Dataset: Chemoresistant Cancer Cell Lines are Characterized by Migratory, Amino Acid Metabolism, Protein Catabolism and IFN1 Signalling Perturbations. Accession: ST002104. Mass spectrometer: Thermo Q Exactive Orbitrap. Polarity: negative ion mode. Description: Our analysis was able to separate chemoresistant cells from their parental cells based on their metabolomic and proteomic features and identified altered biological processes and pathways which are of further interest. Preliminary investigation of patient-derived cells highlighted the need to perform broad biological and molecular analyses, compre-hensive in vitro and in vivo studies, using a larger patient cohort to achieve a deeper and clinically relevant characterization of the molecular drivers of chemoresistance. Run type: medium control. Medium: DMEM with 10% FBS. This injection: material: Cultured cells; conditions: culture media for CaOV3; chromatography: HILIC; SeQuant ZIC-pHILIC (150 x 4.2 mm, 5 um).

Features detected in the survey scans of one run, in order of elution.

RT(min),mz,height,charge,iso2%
8.12,158.0456,2.8e5,-,-
8.12,307.7605,2.4e5,-,-
8.12,289.7957,2.0e5,-,-
8.12,203.8594,2.0e5,-,-
8.12,323.1063,1.9e5,-,-
8.14,98.9335,1.5e6,-,-
8.14,115.0398,6.6e5,-,-
8.14,158.0818,2.0e5,-,-
8.15,212.7997,2.8e5,-,-
8.15,203.7968,2.5e5,-,-
8.20,162.0768,3.9e5,-,-
8.20,296.7277,2.3e5,-,-
8.21,186.0402,6.5e5,-,-
8.21,301.7321,1.8e5,-,-
8.21,184.0613,1.8e5,-,-
8.21,234.7610,1.7e5,-,-
8.23,295.7682,1.4e6,-,-
8.23,161.0452,6.8e5,-,-
8.23,313.7331,2.2e5,-,-
8.24,188.0348,2.4e5,-,-
8.24,159.0657,1.9e5,-,-
8.24,197.8698,1.7e5,-,-
8.26,159.0296,2.7e5,-,-
8.26,131.0348,1.7e5,-,-
8.27,292.7939,1.7e5,-,-
8.29,175.5485,3.0e5,-,-
8.29,292.8008,2.9e5,-,-
8.29,196.8317,1.8e5,-,-
8.30,465.1801,1.1e6,1,-
8.30,186.8714,3.5e5,-,-
8.30,232.0864,3.0e5,-,-
8.30,248.8191,2.7e5,-,-
8.30,296.7974,2.6e5,-,-
8.30,277.8018,2.5e5,-,-
8.30,360.1560,2.5e5,-,-
8.30,589.3269,2.2e5,-,-
8.30,146.0538,2.1e5,-,-
8.30,118.9333,1.8e5,-,-
8.30,252.8149,1.7e5,-,-
8.32,103.0398,1.4e6,-,-
8.32,205.8055,3.0e5,-,-
8.32,174.0767,2.8e5,-,-
8.32,394.6959,2.1e5,-,-
8.32,175.0605,2.1e5,-,-
8.32,294.7193,2.0e5,-,-
8.33,281.0623,5.8e5,-,-
8.33,136.9911,3.6e5,-,-
8.35,190.9521,3.5e5,-,-
8.35,437.1780,2.7e5,-,-
8.35,194.0125,2.7e5,-,-
8.35,210.9157,2.5e5,-,-
8.36,203.8078,2.4e5,-,-
8.36,137.9535,2.0e5,-,-
8.38,515.3268,1.4e6,-,-
8.38,438.1332,1.0e6,1,-
8.39,317.9993,2.3e5,-,-
8.41,218.5630,1.0e6,-,-
8.41,181.0172,2.9e5,-,-
8.41,292.8007,2.6e5,-,-
8.41,298.1894,2.0e5,-,-
8.43,672.4364,4.4e5,1,-
8.43,292.7327,2.4e5,-,-
8.43,291.0981,2.3e5,-,-
8.43,241.2171,2.0e5,-,-
8.43,189.8729,1.7e5,-,-
8.44,160.0612,3.3e5,-,-
8.44,294.7299,3.2e5,-,-
8.44,316.0009,2.6e5,-,-
8.44,229.7904,1.9e5,-,-
8.46,591.3420,2.2e5,-,-
8.46,121.9306,1.9e5,-,-
8.47,219.0645,3.1e5,-,-
8.47,221.7889,1.8e5,-,-
8.49,352.2596,2.0e5,-,-
8.49,225.1489,1.9e5,-,-
8.49,303.7917,1.8e5,-,-
8.50,437.2130,4.9e5,-,-
8.50,249.0623,2.6e5,-,-
8.52,281.0985,9.0e5,-,-
8.52,280.7949,8.0e5,-,-
8.52,299.7632,2.7e5,-,-
8.52,477.6269,1.9e5,-,-
8.53,351.2573,9.6e5,-,-
8.53,371.0318,3.4e5,-,-
8.53,562.1893,3.4e5,-,-
8.53,267.0902,2.7e5,-,-
8.55,309.1205,8.0e5,-,-
8.55,130.0506,2.6e5,-,-
8.55,293.1430,1.9e5,-,-
8.55,1030.6070,1.9e5,-,-
8.56,570.2116,2.0e6,1,40
8.56,479.1594,6.0e5,-,-
8.56,239.0762,5.1e5,2,-
8.56,294.1792,1.9e5,-,-
8.58,628.8626,8.0e5,-,-
8.58,369.0334,7.6e5,-,-
8.58,153.0522,6.1e5,-,-
8.58,307.1413,6.1e5,-,-
8.58,307.0637,4.7e5,-,-
8.58,503.9539,3.3e5,-,-
